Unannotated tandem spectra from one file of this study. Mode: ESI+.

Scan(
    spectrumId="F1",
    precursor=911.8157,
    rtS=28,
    peakList={459.2830: 864, 585.7092: 817, 618.7275: 999, 620.3886: 902, 640.4810: 978}
)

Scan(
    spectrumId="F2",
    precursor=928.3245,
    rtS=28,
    peakList={430.3168: 999, 474.2912: 982}
)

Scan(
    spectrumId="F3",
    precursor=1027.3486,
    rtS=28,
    peakList={441.2710: 999, 459.2832: 498, 485.2946: 494, 541.1340: 486, 541.7205: 489, 661.4050: 463, 678.4363: 560, 811.4969: 548, 854.5226: 696, 916.5640: 575}
)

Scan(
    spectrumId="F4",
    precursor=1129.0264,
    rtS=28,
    peakList={415.2558: 599, 485.2934: 999, 487.9822: 647, 529.3210: 955, 547.3447: 731, 617.3770: 726, 634.4057: 848, 648.1812: 562, 766.4699: 921, 810.5153: 597, 899.5579: 868, 986.6069: 909, 987.5971: 804, 1030.6324: 781}
)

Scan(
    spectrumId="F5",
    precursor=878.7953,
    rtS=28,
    peakList={415.2548: 999, 591.3697: 555, 784.4982: 981, 828.5190: 734, 855.5127: 734, 872.5381: 796}
)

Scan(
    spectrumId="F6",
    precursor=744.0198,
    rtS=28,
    peakList={415.2538: 429, 441.2710: 280, 449.5128: 225, 459.2820: 999, 518.3129: 217, 548.7494: 380, 591.3633: 330, 696.4557: 262, 723.4526: 384}
)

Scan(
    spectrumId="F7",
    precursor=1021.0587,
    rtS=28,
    peakList={415.2539: 986, 438.5286: 625, 441.2737: 905, 458.2899: 999, 536.7855: 870, 617.3787: 978, 622.1985: 736, 767.4715: 982, 931.7439: 828}
)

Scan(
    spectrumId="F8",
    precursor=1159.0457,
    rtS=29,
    peakList={415.2573: 714, 418.6423: 564, 441.2701: 907, 503.3089: 654, 529.3248: 722, 542.2532: 584, 573.3485: 553, 686.1295: 636, 705.4295: 615, 1075.6729: 999}
)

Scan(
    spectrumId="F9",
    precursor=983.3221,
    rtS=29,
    peakList={414.2719: 460, 415.2567: 575, 441.2703: 598, 459.2823: 614, 485.2964: 492, 503.3099: 481, 547.3423: 447, 573.3555: 533, 590.3801: 403, 591.3605: 428, 635.0143: 354, 723.4429: 515, 740.4633: 381, 767.4613: 450, 784.4779: 379, 810.5065: 399, 854.5366: 593, 855.5280: 410, 898.5557: 492, 899.5632: 508, 916.5589: 999, 942.5889: 538, 943.5834: 533, 955.2034: 395}
)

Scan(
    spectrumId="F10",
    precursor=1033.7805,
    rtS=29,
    peakList={414.2717: 524, 415.2582: 357, 441.2700: 999, 458.2953: 500, 459.2817: 303, 483.2819: 358, 502.3253: 561, 503.3105: 464, 529.3257: 462, 531.3360: 320, 573.3471: 551, 590.3734: 376, 635.3824: 456, 661.3999: 325, 678.4371: 354, 723.4521: 538, 740.4675: 969, 793.4757: 363, 810.5143: 322, 854.5306: 369, 872.5535: 330, 898.5643: 321, 916.5784: 345, 943.5842: 474, 944.5818: 325, 986.6143: 362, 1030.6368: 458, 1031.6405: 898}
)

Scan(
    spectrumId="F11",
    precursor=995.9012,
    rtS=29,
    peakList={414.2672: 605, 441.2690: 824, 443.2802: 530, 458.3004: 649, 485.2977: 795, 502.3253: 604, 529.3155: 739, 547.3402: 771, 600.8686: 631, 678.4338: 800, 709.1209: 641, 899.5474: 999, 942.6065: 819, 986.6083: 864}
)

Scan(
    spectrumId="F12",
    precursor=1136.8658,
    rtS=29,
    peakList={434.8757: 448, 441.2720: 841, 446.8490: 421, 485.3010: 459, 547.3287: 683, 573.3526: 537, 592.3828: 519, 635.3854: 515, 642.2749: 522, 691.2336: 481, 723.0413: 498, 767.4749: 641, 942.5814: 999, 1030.6221: 727, 1092.6698: 677, 1119.6841: 672}
)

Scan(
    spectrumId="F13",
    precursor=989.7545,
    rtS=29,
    peakList={414.2695: 314, 415.2568: 753, 441.2719: 767, 459.2833: 999, 485.2997: 828, 503.3106: 801, 529.3243: 411, 546.3552: 470, 547.3323: 450, 573.3467: 311, 591.3658: 335, 635.3924: 427, 679.4195: 743, 723.4504: 307, 766.4791: 321, 793.4756: 328, 854.5366: 329, 872.5511: 327, 898.5623: 301, 916.5692: 474, 942.5887: 413, 986.6015: 838, 987.5863: 406}
)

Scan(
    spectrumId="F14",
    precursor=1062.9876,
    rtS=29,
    peakList={415.2567: 473, 441.2700: 999, 459.2839: 360, 485.2961: 542, 502.3253: 308, 529.3296: 416, 546.3481: 307, 573.3465: 358, 590.3823: 350, 617.3801: 435, 661.4047: 409, 678.4283: 295, 679.4180: 475, 767.4744: 395, 810.5094: 325, 811.4915: 401, 854.5297: 454, 899.2382: 290, 900.5553: 303, 916.5780: 333, 943.5688: 452, 986.6082: 412, 987.6075: 416, 1004.6213: 421, 1030.6581: 319, 1031.6284: 363, 1048.6484: 401}
)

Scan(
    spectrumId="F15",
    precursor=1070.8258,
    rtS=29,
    peakList={414.2723: 342, 441.2705: 999, 458.2939: 258, 485.2990: 763, 503.3100: 363, 529.3215: 432, 546.3434: 294, 547.3365: 350, 573.3497: 374, 590.3805: 357, 591.3671: 274, 617.3830: 292, 635.3889: 366, 678.4256: 372, 679.4217: 381, 705.4289: 259, 749.4547: 295, 810.5110: 426, 811.5030: 311, 828.5125: 302, 854.5364: 359, 898.5535: 377, 916.5634: 391, 942.5827: 377, 1004.6199: 277, 1030.6257: 332, 1031.6298: 711, 1049.6403: 356}
)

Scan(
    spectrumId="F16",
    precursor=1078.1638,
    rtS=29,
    peakList={415.2551: 694, 439.2579: 446, 441.2685: 999, 443.2842: 395, 458.2955: 519, 459.2843: 607, 485.2967: 666, 529.3218: 576, 546.3459: 559, 573.3486: 530, 590.3762: 479, 617.3807: 438, 722.4431: 412, 811.4946: 454, 854.5351: 613, 855.5289: 394, 898.5592: 469, 899.5552: 700, 942.5916: 520, 943.5731: 571, 944.5972: 451, 960.5894: 577, 1004.6279: 717, 1005.6260: 479, 1031.6250: 461, 1048.6439: 447}
)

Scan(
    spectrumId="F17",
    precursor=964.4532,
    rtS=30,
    peakList={414.2707: 535, 415.2571: 955, 441.2711: 842, 459.2862: 602, 493.2984: 494, 503.3099: 922, 547.3384: 819, 564.3560: 537, 573.3532: 518, 591.3690: 540, 617.3698: 452, 811.5108: 653, 828.5143: 550, 898.5594: 727, 915.5305: 530, 916.5673: 722, 943.5861: 877, 960.5990: 999}
)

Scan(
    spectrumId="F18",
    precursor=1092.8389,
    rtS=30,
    peakList={414.2697: 378, 415.2599: 246, 441.2737: 999, 458.2993: 353, 459.2855: 382, 485.2976: 408, 502.3258: 449, 520.3423: 323, 529.3201: 971, 546.3492: 395, 617.3798: 269, 634.4053: 371, 637.8774: 346, 661.4082: 331, 679.4250: 482, 705.4391: 372, 766.4833: 449, 784.4873: 335, 810.5010: 435, 854.5343: 432, 855.5269: 343, 856.5396: 304, 881.5337: 369, 942.5779: 317, 987.5927: 309, 1031.6317: 328, 1048.6650: 409}
)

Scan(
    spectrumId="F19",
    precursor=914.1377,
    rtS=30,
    peakList={414.2701: 503, 415.2545: 477, 441.2712: 999, 459.2822: 613, 485.2968: 507, 504.3146: 309, 529.3270: 411, 537.9351: 259, 546.3508: 355, 547.3325: 383, 590.3751: 427, 591.3680: 343, 635.4021: 306, 679.4256: 438, 705.4313: 300, 766.4849: 295, 767.4755: 325, 784.4946: 442, 826.5094: 311, 828.5210: 438, 854.5365: 425, 855.5189: 549, 898.5596: 367}
)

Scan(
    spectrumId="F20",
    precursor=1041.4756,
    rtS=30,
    peakList={414.2707: 472, 415.2546: 273, 441.2714: 999, 445.2928: 216, 458.2952: 304, 459.2844: 380, 485.2981: 870, 529.3230: 773, 531.3399: 229, 546.3506: 320, 573.3480: 368, 617.3762: 252, 652.4208: 281, 696.4521: 240, 724.4412: 218, 725.0172: 227, 810.5098: 270, 811.4971: 373, 872.5548: 295, 888.3558: 229, 898.5630: 419, 899.5595: 346, 986.6271: 257, 1004.6227: 393, 1030.6351: 329}
)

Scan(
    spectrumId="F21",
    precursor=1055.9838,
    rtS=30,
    peakList={406.8020: 298, 415.2567: 313, 426.2323: 273, 441.2707: 999, 458.2945: 337, 459.2830: 323, 485.2990: 652, 502.3271: 429, 547.3416: 328, 572.2466: 278, 585.5085: 310, 617.3862: 365, 634.3987: 317, 635.3894: 504, 723.4474: 565, 766.4788: 516, 784.4971: 383, 810.4997: 466, 811.4836: 400, 934.5753: 416, 942.5880: 460, 960.6025: 531, 986.6044: 394, 1030.6548: 450, 1055.9886: 437}
)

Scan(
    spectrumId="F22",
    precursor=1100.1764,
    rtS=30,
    peakList={415.2561: 979, 441.2726: 865, 443.2843: 726, 458.2983: 768, 459.2847: 999, 502.3237: 803, 573.3555: 720, 661.3964: 789, 854.5292: 661, 898.5796: 788, 1004.6308: 901, 1031.6416: 761, 1038.8977: 650, 1074.6711: 905}
)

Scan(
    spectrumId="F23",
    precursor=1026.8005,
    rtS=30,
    peakList={415.2554: 477, 441.2727: 999, 458.2971: 403, 459.2867: 239, 485.2962: 362, 503.3108: 326, 529.3229: 215, 547.3395: 406, 573.3469: 316, 592.3814: 244, 617.3771: 248, 635.3989: 279, 678.4301: 290, 679.4272: 278, 711.5143: 279, 722.4572: 288, 723.4515: 300, 766.4800: 339, 767.4781: 317, 793.4736: 292, 811.4999: 294, 872.5387: 400, 898.5510: 396, 942.5807: 285, 943.5894: 388, 960.6066: 255, 986.6204: 365, 1010.1013: 247}
)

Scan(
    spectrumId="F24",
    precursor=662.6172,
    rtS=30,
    peakList={415.2549: 999, 441.2750: 328, 459.2838: 277, 503.3056: 263, 547.3345: 442, 595.8122: 207, 608.3816: 293}
)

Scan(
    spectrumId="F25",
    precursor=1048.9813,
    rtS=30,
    peakList={415.2522: 627, 439.2535: 500, 441.2687: 888, 458.2935: 882, 485.2975: 719, 503.3115: 479, 547.3362: 589, 573.3511: 482, 583.9818: 488, 591.3653: 473, 617.3723: 414, 652.4171: 785, 661.4033: 503, 722.4567: 601, 723.4544: 761, 766.4827: 508, 916.5777: 604, 972.6058: 622, 986.6108: 698, 992.0546: 565, 1030.6406: 999}
)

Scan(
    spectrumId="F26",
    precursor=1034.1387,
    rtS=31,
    peakList={414.2695: 804, 415.2569: 661, 441.2704: 882, 443.2849: 566, 458.2990: 520, 459.2833: 540, 485.2972: 781, 503.3092: 562, 529.3187: 471, 530.3280: 473, 546.3524: 768, 573.3557: 609, 617.3752: 667, 634.4065: 519, 667.9241: 593, 672.2374: 593, 679.4301: 591, 723.4464: 720, 766.4855: 647, 810.5131: 750, 811.4932: 773, 854.5366: 840, 855.5237: 881, 872.5392: 727, 916.5707: 721, 1004.6349: 636, 1030.6440: 797, 1031.6237: 999}
)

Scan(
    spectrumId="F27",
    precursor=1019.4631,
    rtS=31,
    peakList={415.2580: 337, 439.2561: 283, 441.2683: 579, 485.3008: 258, 503.3094: 372, 529.3271: 395, 547.3378: 325, 615.3645: 294, 678.4254: 353, 722.4434: 362, 784.4823: 326, 811.5059: 459, 898.5599: 495, 899.5519: 475, 939.5869: 302, 942.5865: 469, 960.6016: 419, 986.5981: 999}
)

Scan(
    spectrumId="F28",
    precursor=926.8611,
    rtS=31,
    peakList={441.2717: 927, 458.3000: 641, 459.2864: 715, 485.2992: 590, 503.3101: 781, 509.2936: 624, 591.3644: 724, 617.3742: 575, 635.3922: 703, 679.4090: 579, 744.0829: 667, 767.4739: 822, 811.5056: 999, 898.5545: 826, 916.5654: 753}
)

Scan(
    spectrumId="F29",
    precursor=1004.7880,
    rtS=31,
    peakList={441.2688: 718, 546.3507: 720, 547.3348: 514, 591.3669: 909, 635.3790: 604, 679.4241: 696, 758.4780: 663, 872.5490: 612, 899.5552: 999, 942.5701: 662, 960.5986: 943}
)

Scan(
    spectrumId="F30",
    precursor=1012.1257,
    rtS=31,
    peakList={415.2545: 596, 441.2683: 816, 459.2823: 809, 502.3202: 887, 573.3510: 661, 617.3682: 838, 658.0626: 618, 672.3818: 557, 753.0425: 630, 767.4813: 999, 774.8666: 662, 942.5872: 739}
)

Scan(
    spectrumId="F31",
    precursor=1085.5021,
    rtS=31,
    peakList={441.2748: 625, 503.3093: 772, 854.5253: 746, 1048.6517: 999, 1073.5361: 839}
)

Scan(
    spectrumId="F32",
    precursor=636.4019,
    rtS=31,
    peakList={415.2543: 941, 439.3671: 180, 441.2684: 379, 459.2837: 999, 485.2979: 224, 503.3051: 343, 546.3514: 228, 547.3364: 370, 591.3645: 325, 611.5016: 223}
)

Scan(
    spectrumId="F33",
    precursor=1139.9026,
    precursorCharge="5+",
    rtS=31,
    peakList={444.3694: 438, 691.4051: 632, 1170.5044: 634, 1482.2361: 702, 1490.8638: 724, 1576.0382: 773, 1616.6422: 786, 1753.1161: 852, 1868.5525: 698, 4822.5649: 999}
)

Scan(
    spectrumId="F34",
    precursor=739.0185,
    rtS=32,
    peakList={415.2533: 784, 546.0908: 999}
)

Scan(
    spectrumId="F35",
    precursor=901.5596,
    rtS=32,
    peakList={415.2548: 999, 459.2798: 695, 503.3194: 497, 510.9199: 531, 524.1193: 557, 529.3302: 819, 597.9190: 617, 635.3904: 934, 749.4650: 602, 784.4810: 595, 826.4930: 663, 828.5309: 847, 855.5486: 580}
)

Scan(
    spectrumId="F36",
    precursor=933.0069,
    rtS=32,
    peakList={442.2752: 621, 448.8347: 519, 503.3096: 559, 634.4045: 872, 678.4285: 676, 796.0925: 707, 898.5667: 999}
)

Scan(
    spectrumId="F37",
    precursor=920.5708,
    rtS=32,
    peakList={415.2603: 999, 441.2715: 771, 459.2813: 931, 482.1025: 594, 608.3929: 647, 635.3917: 733, 661.7436: 622, 702.7845: 716, 756.1993: 733, 841.4822: 754, 848.8012: 653}
)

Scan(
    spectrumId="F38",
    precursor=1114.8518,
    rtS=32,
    peakList={414.6133: 999, 442.0674: 940, 541.6922: 976, 542.7108: 868, 751.8027: 925, 868.0266: 994}
)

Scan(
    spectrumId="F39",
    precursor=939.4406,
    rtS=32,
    peakList={415.2507: 847, 441.2733: 866, 485.2983: 830, 503.3096: 800, 547.3438: 743, 561.4535: 786, 573.3549: 999, 908.1924: 821}
)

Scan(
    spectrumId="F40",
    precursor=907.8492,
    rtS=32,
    peakList={415.2564: 813, 459.2833: 999, 527.2708: 753, 795.5167: 813, 896.1376: 776}
)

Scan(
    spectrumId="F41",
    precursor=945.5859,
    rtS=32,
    peakList={426.9955: 752, 441.2696: 999}
)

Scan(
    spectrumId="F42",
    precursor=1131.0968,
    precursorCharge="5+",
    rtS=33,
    peakList={648.6381: 616, 737.5441: 656, 1250.2996: 867, 1637.3683: 919, 1833.5997: 811, 1991.1663: 787, 2716.4978: 832, 3785.5505: 999}
)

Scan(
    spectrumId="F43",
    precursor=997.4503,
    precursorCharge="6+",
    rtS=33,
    peakList={609.4298: 881, 898.1018: 827, 954.5994: 837, 1011.4765: 939, 1014.8069: 847, 1069.4064: 804, 1172.7404: 999, 1568.9261: 889, 1699.3593: 805}
)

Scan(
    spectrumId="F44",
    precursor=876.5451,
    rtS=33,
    peakList={635.3996: 999, 646.2824: 858, 712.8264: 842, 826.3470: 894, 860.4092: 841}
)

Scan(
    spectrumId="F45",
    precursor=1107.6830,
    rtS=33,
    peakList={411.6189: 909, 611.4827: 877, 798.4180: 999}
)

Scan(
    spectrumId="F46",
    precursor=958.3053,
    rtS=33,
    peakList={737.6830: 999}
)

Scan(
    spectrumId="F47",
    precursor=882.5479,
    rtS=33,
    peakList={856.2082: 999}
)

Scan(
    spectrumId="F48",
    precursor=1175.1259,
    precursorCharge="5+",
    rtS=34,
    peakList={738.5333: 649, 1344.0605: 999, 1495.2537: 770, 1592.0453: 728}
)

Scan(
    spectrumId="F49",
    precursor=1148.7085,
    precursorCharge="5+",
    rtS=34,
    peakList={423.2871: 492, 1346.8440: 683, 1348.8832: 726, 1434.4863: 750, 1584.4083: 741, 3026.6604: 986, 3714.9026: 999, 5575.5703: 984}
)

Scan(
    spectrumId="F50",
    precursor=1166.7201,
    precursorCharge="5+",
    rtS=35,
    peakList={532.5820: 582, 570.0797: 646, 1574.9735: 821, 2212.3374: 827, 4985.0112: 883, 5359.4287: 999, 5709.4917: 996}
)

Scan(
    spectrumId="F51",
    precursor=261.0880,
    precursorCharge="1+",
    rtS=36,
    peakList={80.9478: 18, 82.9449: 79, 104.1072: 46, 105.1102: 35, 135.0030: 84, 150.0138: 23, 198.9750: 20, 199.9782: 47, 261.0892: 999}
)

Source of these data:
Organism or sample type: Homo sapiens
Mass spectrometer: Thermo Q Exactive Orbitrap
Strain: LNCaP AI
Extract: butanol-methanol (1:1)
Material: LNCaP AI cells
Method: positive polarity, reversed-phase C18
Run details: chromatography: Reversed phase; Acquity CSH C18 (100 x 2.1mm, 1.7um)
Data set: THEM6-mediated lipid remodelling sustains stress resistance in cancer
